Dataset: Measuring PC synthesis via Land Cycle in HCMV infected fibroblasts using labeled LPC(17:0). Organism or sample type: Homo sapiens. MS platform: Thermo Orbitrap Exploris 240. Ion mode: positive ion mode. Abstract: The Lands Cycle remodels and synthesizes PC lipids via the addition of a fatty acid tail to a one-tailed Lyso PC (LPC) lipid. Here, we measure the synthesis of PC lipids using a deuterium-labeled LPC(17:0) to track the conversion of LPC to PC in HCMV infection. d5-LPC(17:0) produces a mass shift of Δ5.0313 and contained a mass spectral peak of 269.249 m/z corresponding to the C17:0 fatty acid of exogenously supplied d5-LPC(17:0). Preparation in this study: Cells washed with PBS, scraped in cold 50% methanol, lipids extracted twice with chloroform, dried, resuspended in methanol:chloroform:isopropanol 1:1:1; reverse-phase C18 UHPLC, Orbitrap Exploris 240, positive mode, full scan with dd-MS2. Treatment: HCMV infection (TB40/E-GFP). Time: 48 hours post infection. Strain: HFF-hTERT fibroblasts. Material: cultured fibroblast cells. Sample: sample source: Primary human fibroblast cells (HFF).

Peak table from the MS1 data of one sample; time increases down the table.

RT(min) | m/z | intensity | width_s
8.38 | 822.636 | 3.1e5 | 27
8.38 | 810.636 | 2.2e5 | 18
8.38 | 812.696 | 2.1e5 | 7
8.38 | 624.556 | 2.1e5 | 4
8.38 | 669.577 | 2.1e5 | 4
8.38 | 851.638 | 1.6e5 | 15
8.38 | 1244.024 | 1.5e5 | 4
8.38 | 560.479 | 1.3e5 | 26
8.38 | 674.504 | 1.0e5 | 13
8.38 | 341.269 | 8.9e4 | 29
8.38 | 279.093 | 8.1e4 | 12
8.40 | 780.669 | 3.4e5 | 3
8.40 | 663.496 | 3.1e5 | 6
8.40 | 834.679 | 3.0e5 | 6
8.40 | 724.644 | 2.1e5 | 5
8.40 | 845.679 | 1.8e5 | 19
8.40 | 840.587 | 1.2e5 | 3
8.40 | 767.574 | 1.2e5 | 6
8.40 | 629.511 | 1.1e5 | 7
8.40 | 354.337 | 1.1e5 | 6
8.40 | 382.171 | 7.5e4 | 8
8.40 | 299.062 | 7.1e4 | 15
8.40 | 396.332 | 6.4e4 | 12
8.41 | 711.697 | 3.1e5 | 3
8.41 | 920.642 | 2.2e5 | 9
8.41 | 632.559 | 2.1e5 | 4
8.41 | 524.540 | 1.7e5 | 4
8.41 | 971.640 | 1.5e5 | 14
8.41 | 844.579 | 7.6e4 | 7
8.41 | 846.620 | 5.5e4 | 12
8.42 | 313.274 | 5.0e5 | 6
8.42 | 786.637 | 2.1e5 | 15
8.42 | 862.629 | 1.7e5 | 9
8.42 | 635.502 | 1.5e5 | 3
8.42 | 721.718 | 1.2e5 | 6
8.42 | 800.642 | 8.7e4 | 17
8.42 | 890.662 | 7.9e4 | 15
8.44 | 620.597 | 4.4e5 | 7
8.44 | 656.619 | 4.4e5 | 6
8.44 | 607.470 | 3.9e5 | 5
8.44 | 628.587 | 2.7e5 | 5
8.44 | 648.556 | 1.9e5 | 3
8.44 | 569.514 | 1.3e5 | 3
8.45 | 643.582 | 1.5e5 | 6
8.45 | 806.686 | 1.1e5 | 4
8.45 | 614.571 | 9.8e4 | 5
8.45 | 600.556 | 9.7e4 | 3
8.45 | 638.655 | 9.5e4 | 3
8.45 | 509.456 | 8.5e4 | 4
8.45 | 789.643 | 8.1e4 | 6
8.45 | 258.270 | 7.2e4 | 84
8.46 | 798.637 | 5.9e5 | 22
8.46 | 748.621 | 4.3e5 | 15
8.46 | 652.671 | 2.7e5 | 4
8.46 | 824.652 | 2.5e5 | 30
8.46 | 833.679 | 2.1e5 | 11
8.46 | 791.633 | 1.6e5 | 11
8.46 | 766.655 | 7.1e4 | 14
8.46 | 489.415 | 6.2e4 | 25
8.46 | 793.592 | 6.0e4 | 7
8.46 | 538.539 | 5.1e4 | 7
8.48 | 684.590 | 5.4e5 | 5
8.48 | 866.662 | 3.7e5 | 15
8.48 | 380.352 | 3.5e5 | 4
8.48 | 749.712 | 2.2e5 | 4
8.48 | 762.589 | 1.8e5 | 26
8.48 | 648.629 | 1.6e5 | 4
8.48 | 756.634 | 1.3e5 | 5
8.48 | 619.527 | 1.3e5 | 6
8.48 | 706.645 | 7.7e4 | 3
8.48 | 776.642 | 7.2e4 | 19
8.48 | 429.240 | 5.5e4 | 8
8.49 | 839.699 | 4.1e5 | 12
8.49 | 642.579 | 2.8e5 | 5
8.49 | 566.551 | 1.9e5 | 4
8.49 | 579.535 | 1.7e5 | 6
8.49 | 607.433 | 1.1e5 | 38
8.49 | 698.665 | 7.6e4 | 7
8.49 | 1194.817 | 7.1e4 | 4
8.49 | 841.706 | 5.9e4 | 7
8.50 | 774.636 | 5.6e5 | 18
8.50 | 804.587 | 2.0e5 | 7
8.50 | 827.573 | 6.3e4 | 4
8.50 | 767.658 | 5.2e4 | 8
8.50 | 871.693 | 5.0e4 | 10
8.52 | 789.685 | 5.3e5 | 11
8.52 | 696.650 | 5.3e5 | 6
8.52 | 596.597 | 4.1e5 | 5
8.52 | 622.543 | 1.0e5 | 3
8.52 | 1164.833 | 1.0e5 | 3
8.52 | 740.657 | 8.8e4 | 3
8.52 | 646.596 | 8.6e4 | 7
8.52 | 890.602 | 8.1e4 | 8
8.52 | 634.613 | 6.9e4 | 3
8.53 | 682.634 | 1.2e5 | 3
8.53 | 633.485 | 1.1e5 | 6
8.53 | 654.603 | 9.1e4 | 5
8.53 | 288.922 | 7.0e4 | 7
8.53 | 637.538 | 6.5e4 | 3
8.53 | 225.196 | 5.7e4 | 7
